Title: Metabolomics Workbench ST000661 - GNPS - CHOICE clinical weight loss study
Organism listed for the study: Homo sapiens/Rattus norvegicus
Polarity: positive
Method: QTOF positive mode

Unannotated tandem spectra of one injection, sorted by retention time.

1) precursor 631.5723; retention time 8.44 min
High, > 25 %:
264.2694	265.2727	613.6116
Mid, 5–25 %:
252.2689	253.2719	282.2798	283.2826	601.6107
Low, ≤ 5 %:
629.6241

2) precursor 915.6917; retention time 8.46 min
High, > 25 %:
743.5784	755.5821	789.5860	803.6017	897.7236
Mid, 5–25 %:
515.3702	601.5194	602.5226	630.4734	635.4715	659.5060	729.5739	769.5916	769.6210	797.6266	811.6581	855.6856	864.7221	879.7366	880.7035	898.7123	910.7221
Low, ≤ 5 %:
549.4911	559.4213	576.5067	633.4933	742.5776	785.5908

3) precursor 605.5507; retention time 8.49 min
High, > 25 %:
605.5531
Mid, 5–25 %:
264.2696	265.2722
Low, ≤ 5 %:
57.0744	67.0577	71.0887	81.0731	83.0882	95.0881	97.1032	109.1028	121.1029	123.1176	135.1178	247.2432	252.2693	253.2718	267.2687	282.2804	283.2842	293.2120	575.5974	587.5958	603.6365

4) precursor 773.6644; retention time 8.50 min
High, > 25 %:
495.4420	517.4252	773.6597
Mid, 5–25 %:
261.2220	545.4578	573.4875	755.6514
Low, ≤ 5 %:
149.1335	163.1491	187.1507	233.2265	243.2122	257.2120	313.2729	317.2488	443.3882	471.4276	489.3634	489.3948	490.3617	491.3735	492.3774	493.3892	499.4535	551.5051	577.5134	601.5198	771.1776

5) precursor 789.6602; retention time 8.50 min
High, > 25 %:
495.4419	533.4206	589.4837	789.6608
Mid, 5–25 %:
277.2175	505.3896	561.4521	617.5127	771.6497
Low, ≤ 5 %:
184.0754	241.1950	259.2053	333.2445	493.8701	515.4105	571.4703	604.5338	665.5355

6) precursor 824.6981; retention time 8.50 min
High, > 25 %:
495.4419	533.4214	589.4833	773.6659	824.6935
Mid, 5–25 %:
261.2221	277.2173	467.3750	505.3905	517.4265	545.4560	561.4512	573.4880	575.5031	617.5154	755.6575	771.6485	789.6606	806.6858
Low, ≤ 5 %:
243.2112	259.2069	313.2748	317.2485	333.2427	489.3930	491.3729	601.5210	665.5365

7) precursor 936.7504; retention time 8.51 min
High, > 25 %:
503.3736	575.5040	936.7496
Mid, 5–25 %:
313.2746	467.3741	479.3738	491.3742	493.3889	505.3896	517.3896	529.3890	537.3788	551.5027	933.7809
Low, ≤ 5 %:
263.2378	337.2750	437.3633	461.3630	465.3579	513.3798	527.3941	533.3841	539.3936	551.3948	563.3958	577.5187	663.4836	810.6434

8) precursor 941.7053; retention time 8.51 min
High, > 25 %:
781.5958	941.7096
Mid, 5–25 %:
769.5948	795.6119	815.6005	829.6155
Low, ≤ 5 %:
467.3725	501.3565	503.3728	513.3568	525.3523	575.5034	597.4877	656.5028	739.5828	757.5926	811.6053	823.6520	837.6556	853.6086	881.7072	923.7554

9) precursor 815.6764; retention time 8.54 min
High, > 25 %:
521.4577	615.4997	815.6802
Mid, 5–25 %:
184.0744	277.2172	533.4211	559.4363	561.4517	587.4681	589.4833	797.6664
Low, ≤ 5 %:
257.2113	259.2063	333.2452	387.3625	475.3791	477.3972	515.4109	531.4063	541.4658	597.4879	635.6533	653.6641	675.5569	677.5712	691.5494	715.5889	813.0964

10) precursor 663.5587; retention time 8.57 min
High, > 25 %:
383.3153	407.3157	491.3705	495.2594	503.3771	551.3259	645.6344	663.5541
Mid, 5–25 %:
81.0725	109.1076	121.1045	123.1157	235.1694	263.2384	278.2917	313.2808	337.2740	495.2720	551.3830	561.4233	575.4891	575.5239	607.3873	645.4688	645.5494
Low, ≤ 5 %:
245.2243	259.2178	265.2000

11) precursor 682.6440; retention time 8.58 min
High, > 25 %:
384.3198	385.3232	407.3158	408.3194	409.3227	577.5111
Mid, 5–25 %:
383.3159	575.5055	576.5067
Low, ≤ 5 %:
263.2371	264.2412	265.2432	380.2859	665.5599	680.4283

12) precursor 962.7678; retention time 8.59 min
High, > 25 %:
491.3738	493.3896	601.5197	962.7657
Mid, 5–25 %:
339.2899	503.3738	505.3893	517.3885	537.3787	539.3945	551.3948	553.4109	575.5027	577.5189	836.6607
Low, ≤ 5 %:
265.2534	337.2744	461.3631	463.3787	519.4040	529.3888	563.3948	565.4093	603.5353	663.4844	850.6778	893.7214	959.7058
